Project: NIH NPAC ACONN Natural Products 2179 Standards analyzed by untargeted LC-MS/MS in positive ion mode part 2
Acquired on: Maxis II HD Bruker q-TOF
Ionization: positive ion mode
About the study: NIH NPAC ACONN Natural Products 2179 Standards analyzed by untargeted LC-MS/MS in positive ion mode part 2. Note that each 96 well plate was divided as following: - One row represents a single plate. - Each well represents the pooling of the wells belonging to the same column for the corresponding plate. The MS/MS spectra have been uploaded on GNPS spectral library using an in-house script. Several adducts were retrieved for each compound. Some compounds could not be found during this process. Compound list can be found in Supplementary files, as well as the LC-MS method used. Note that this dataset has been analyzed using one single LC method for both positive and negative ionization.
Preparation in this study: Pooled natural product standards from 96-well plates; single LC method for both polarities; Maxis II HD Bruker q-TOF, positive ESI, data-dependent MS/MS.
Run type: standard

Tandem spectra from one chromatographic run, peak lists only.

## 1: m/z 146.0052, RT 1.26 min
strong (>30%): 95.0077 72.9343 95.9979 134.9181 86.9934
medium (5-30%): 90.9484 116.9083 90.9128 104.0110 135.9217

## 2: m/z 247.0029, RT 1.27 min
strong (>30%): 159.0063 187.0007 186.9271 143.0114
medium (5-30%): 168.9151 143.9837 171.9052 168.9903 153.8916 90.9029

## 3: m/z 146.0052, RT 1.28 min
strong (>30%): 95.0084 134.9203 104.0161 95.9985
medium (5-30%): 135.9164 137.9228 90.9433 86.9929 87.9922 72.9356

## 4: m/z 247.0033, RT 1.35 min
strong (>30%): 159.0073 187.0012 143.0106 186.9297 143.9809
medium (5-30%): 168.9912 153.8906 168.9181 171.9055 78.9962

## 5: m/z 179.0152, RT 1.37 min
strong (>30%): 159.0056 101.0024 142.9754 140.0111
medium (5-30%): 110.0074 78.9980 117.9922 106.0113 107.0017 87.9949

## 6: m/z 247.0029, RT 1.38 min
strong (>30%): 187.0013 159.0076 186.9280 143.0102 171.9058 140.9959 168.9906
medium (5-30%): 153.8923 143.9817 189.9179

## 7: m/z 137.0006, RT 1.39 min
strong (>30%): 95.9978 95.0080 86.9922 104.0141
medium (5-30%): 77.9885 125.0093 86.0056 116.0056 87.9258 87.9988

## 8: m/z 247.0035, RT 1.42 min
strong (>30%): 159.0065 187.0011 143.9824 143.0121 171.9039 186.9271 168.9925 125.0005
medium (5-30%): 140.9950 153.8935

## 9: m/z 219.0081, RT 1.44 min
strong (>30%): 159.0068 143.9825
medium (5-30%): 219.0103 140.9964 158.9547 79.0207 134.9569 125.9742 174.9940 144.9663

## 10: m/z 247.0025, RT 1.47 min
strong (>30%): 159.0060 186.9258 143.0119 187.0011
medium (5-30%): 125.0011 168.9906 143.9821 171.9020 140.9957 168.9164

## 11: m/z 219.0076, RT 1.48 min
strong (>30%): 159.0058
medium (5-30%): 143.9827 140.9974 97.0088 158.9543 99.0020 164.0383 122.9823 160.0089
weak (<5%): 161.0119

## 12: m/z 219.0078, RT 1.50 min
strong (>30%): 159.0047
medium (5-30%): 143.9822 140.9951 219.0076 158.9496 143.9320 97.0081 125.9737 79.0193 112.1017

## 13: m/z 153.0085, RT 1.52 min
strong (>30%): 97.0061 78.9954
medium (5-30%): 123.0070 110.0192 140.9787 108.9916 141.0161 90.9764 104.9580 141.9870

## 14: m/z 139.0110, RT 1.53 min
strong (>30%): 97.0064 122.9669
medium (5-30%): 78.9934 79.0130 79.0215 105.9847 123.9827 99.0046 88.1093 115.0179

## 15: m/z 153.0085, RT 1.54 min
strong (>30%): 97.0077 78.9960
medium (5-30%): 140.9784 141.0198 108.9889 101.0124 110.0177 123.0075 104.9942 150.9652

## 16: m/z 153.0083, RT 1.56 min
strong (>30%): 97.0057 78.9952
medium (5-30%): 110.0191 141.0168 104.9930 90.9796 140.9805 123.0059 101.0138 122.9685

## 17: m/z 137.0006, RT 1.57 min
strong (>30%): 86.9928 95.9975 95.0059 77.9882 104.0137
medium (5-30%): 108.0104 86.0002 87.9956 116.0050 125.0108

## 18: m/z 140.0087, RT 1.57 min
strong (>30%): 97.0079 99.0019
medium (5-30%): 78.9920 125.9716 124.9670 123.9723 114.8839 122.9688 101.9941 119.0114

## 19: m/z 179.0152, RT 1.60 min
strong (>30%): 159.0057 140.0089 101.0017 142.9734
medium (5-30%): 143.9817 92.0567 106.0093 134.9584 143.0090 91.0533

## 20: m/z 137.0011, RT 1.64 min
strong (>30%): 95.0084 95.9985 86.9921 104.0128
medium (5-30%): 77.9888 105.0032 116.0049 86.0034 80.0090 78.9930

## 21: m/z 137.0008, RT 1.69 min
strong (>30%): 95.0082 95.9978 86.9927
medium (5-30%): 104.0137 86.0021 116.0048 77.9869 125.0089 107.0000 87.9272

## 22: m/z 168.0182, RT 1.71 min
strong (>30%): 100.0005 109.0056 108.0167 101.9965 138.0181 110.0100
medium (5-30%): 138.9903 102.9701 111.0031 101.0032

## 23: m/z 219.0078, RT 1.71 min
strong (>30%): 159.0076
medium (5-30%): 143.9826 219.0073 140.9954 99.0010 157.0136 158.9561 143.9282 134.9645 97.0048

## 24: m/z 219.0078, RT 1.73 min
strong (>30%): 159.0057 140.9948 143.9828
medium (5-30%): 125.9718 178.9458 158.9525 200.9966 122.9834 107.9634 164.9913

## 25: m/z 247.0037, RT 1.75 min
strong (>30%): 159.0062 187.0018 186.9272 143.0099 143.9831 140.9958 168.9918
medium (5-30%): 171.9022 168.9185 153.8933

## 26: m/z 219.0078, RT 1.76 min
strong (>30%): 159.0063
medium (5-30%): 143.9816 158.9528 143.9294 157.0150 140.9920 141.9852 160.9191 201.0051 160.0115

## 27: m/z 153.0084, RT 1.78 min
strong (>30%): 97.0063 123.0072 78.9957
medium (5-30%): 141.0136 140.9772 104.9951 141.9857 79.0222 122.9674 101.0146

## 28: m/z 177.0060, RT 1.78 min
strong (>30%): 95.0083 104.0140
medium (5-30%): 96.0051 86.0033 105.0123 116.0044 125.0108 117.0020 97.0022 87.0003

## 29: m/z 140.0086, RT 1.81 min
strong (>30%): 97.0073 98.9980 80.9919 124.9669 125.0019
medium (5-30%): 127.9858 104.9555 76.9666 128.9983 119.0100

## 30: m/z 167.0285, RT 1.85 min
strong (>30%): 100.0010 108.0167 111.0031 109.0091 95.0094 90.9465 79.0198 138.9949 104.0149
medium (5-30%): 97.0070

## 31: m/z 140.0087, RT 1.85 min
strong (>30%): 97.0057 99.0024 78.9981 124.9658
medium (5-30%): 125.9716 90.9823 128.0154 119.0127 81.0688 118.9926

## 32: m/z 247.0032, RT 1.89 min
strong (>30%): 159.0059 187.0013 143.0104 186.9271 171.9051 153.8933 140.9953
medium (5-30%): 168.9899 168.9183 124.9995

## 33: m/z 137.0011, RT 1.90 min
strong (>30%): 95.0084 95.9979 104.0134 86.9915 86.0031
medium (5-30%): 77.9863 116.0078 87.9291 78.9886
weak (<5%): 97.0091

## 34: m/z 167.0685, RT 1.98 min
strong (>30%): 101.9967 99.9992 110.0342 167.0667 138.9899 138.0210 108.0180 109.0062
medium (5-30%): 100.9909 97.0075

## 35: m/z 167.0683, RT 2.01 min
strong (>30%): 99.9999 101.9987 79.0195 97.0071 87.0197 110.0352 104.0155 109.0046 167.0682
medium (5-30%): 95.0088

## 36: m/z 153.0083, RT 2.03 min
strong (>30%): 97.0072 78.9962
medium (5-30%): 101.0135 104.9954 141.0123 110.0188 123.0063 140.9809 108.9890 90.9779

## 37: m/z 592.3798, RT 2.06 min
strong (>30%): 574.3763 592.3872 575.3788
weak (<5%): 576.3829 412.3217 394.3108 575.3010 556.3715

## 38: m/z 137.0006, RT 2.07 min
strong (>30%): 95.9991 86.9916 95.0089 86.0020 104.0147 77.9858
medium (5-30%): 116.0041 97.0059 125.0114 76.9942

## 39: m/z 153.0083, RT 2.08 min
strong (>30%): 97.0069 78.9957 141.0149
medium (5-30%): 123.0090 101.0141 118.0148 109.0116 141.9864 138.9972 88.9905

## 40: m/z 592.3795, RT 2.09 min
strong (>30%): 592.3872 574.3782 575.3799
weak (<5%): 576.3903 394.3074 412.3176 353.2712

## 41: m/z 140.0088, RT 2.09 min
strong (>30%): 97.0073 78.9963 99.0026 90.9897
medium (5-30%): 124.9676 88.9906 80.9955 76.9272 86.9991 106.8980

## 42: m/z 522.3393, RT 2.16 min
strong (>30%): 522.3452 504.3330 444.3112
medium (5-30%): 505.3370 445.3153
weak (<5%): 486.3219 506.3398 426.3039 503.3268 408.2889

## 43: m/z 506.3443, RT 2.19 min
strong (>30%): 506.3496 488.3379
medium (5-30%): 428.3180 489.3471 487.3291
weak (<5%): 427.3072 429.3138 490.3396 138.1277 410.3030

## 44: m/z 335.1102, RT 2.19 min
strong (>30%): 134.9541 105.0355 179.9603 152.9671 197.9720 196.9556 119.9612 215.9822 178.9469 137.9717

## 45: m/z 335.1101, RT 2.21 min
strong (>30%): 152.9662 134.9545 105.0340 101.9509 119.9587 196.9569 197.9746 215.9838 178.9449 155.9788

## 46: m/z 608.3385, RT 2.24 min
strong (>30%): 608.3463 590.3345
medium (5-30%): 591.3370 490.2805 592.3423 572.3303 303.0499
weak (<5%): 454.2546 472.2772 573.3259

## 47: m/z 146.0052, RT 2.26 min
strong (>30%): 95.0083 86.9925 95.9982 104.0154 134.9207 90.9471 70.9566
medium (5-30%): 88.9666 105.0054 117.9726

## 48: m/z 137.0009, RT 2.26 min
strong (>30%): 95.0093 95.9975 86.9921 104.0134 77.9876 86.0024
medium (5-30%): 116.0066 97.0056 76.9972 125.0113

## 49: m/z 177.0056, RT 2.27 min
strong (>30%): 95.0084 104.0143
medium (5-30%): 96.0054 117.0034 86.0023 116.0058 86.9953 125.0102 126.0089 105.0114

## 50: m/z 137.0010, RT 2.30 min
strong (>30%): 95.0073 86.9920 96.0000 104.0119 86.0025 116.0069
medium (5-30%): 77.9869 125.0097 102.9517 106.9976

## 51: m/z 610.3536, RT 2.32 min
strong (>30%): 610.3611 592.3503
medium (5-30%): 474.2861 593.3527 574.3377 475.2892
weak (<5%): 492.2993 456.2703 556.3243 438.2652

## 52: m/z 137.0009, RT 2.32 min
strong (>30%): 95.0086 95.9988 104.0138 86.9914 86.0017 77.9878
medium (5-30%): 116.0041 87.9994 125.0135 118.9432

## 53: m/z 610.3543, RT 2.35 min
strong (>30%): 610.3591 592.3528
medium (5-30%): 474.2880 593.3524 574.3335 475.2893
weak (<5%): 456.2766 575.3403 492.3083 556.3347

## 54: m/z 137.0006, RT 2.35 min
strong (>30%): 95.0085 95.9978 86.9926 104.0137
medium (5-30%): 116.0063 86.0011 125.0103 77.9872 76.9959 96.9977

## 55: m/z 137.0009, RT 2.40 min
strong (>30%): 86.9916 95.9987 95.0091 86.0031 104.0145 77.9854 116.0073
medium (5-30%): 125.0109 107.0007 118.0003

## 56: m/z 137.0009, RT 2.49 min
strong (>30%): 86.9922 95.0084 86.0022 95.9977 104.0147
medium (5-30%): 116.0048 125.0103 77.9855 97.0062 69.9797

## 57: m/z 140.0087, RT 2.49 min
strong (>30%): 97.0060 99.0025 78.9959
medium (5-30%): 124.9635 90.9872 88.9930 80.9835 89.9954 125.0002 125.9514

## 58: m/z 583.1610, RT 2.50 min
strong (>30%): 105.0335 281.0661 177.0540
medium (5-30%): 239.0546 161.0234 221.0433 193.0498 161.0587 189.0195 135.0438

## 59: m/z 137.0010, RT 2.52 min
strong (>30%): 95.0085 104.0133 95.9983 86.9921 116.0045 86.0032
medium (5-30%): 77.9871 125.0098 97.0000 95.9793

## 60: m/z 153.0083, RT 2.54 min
strong (>30%): 97.0081 78.9965 110.0181 123.0082 140.9784
medium (5-30%): 141.0194 138.9997 104.9944 101.0129 132.0121
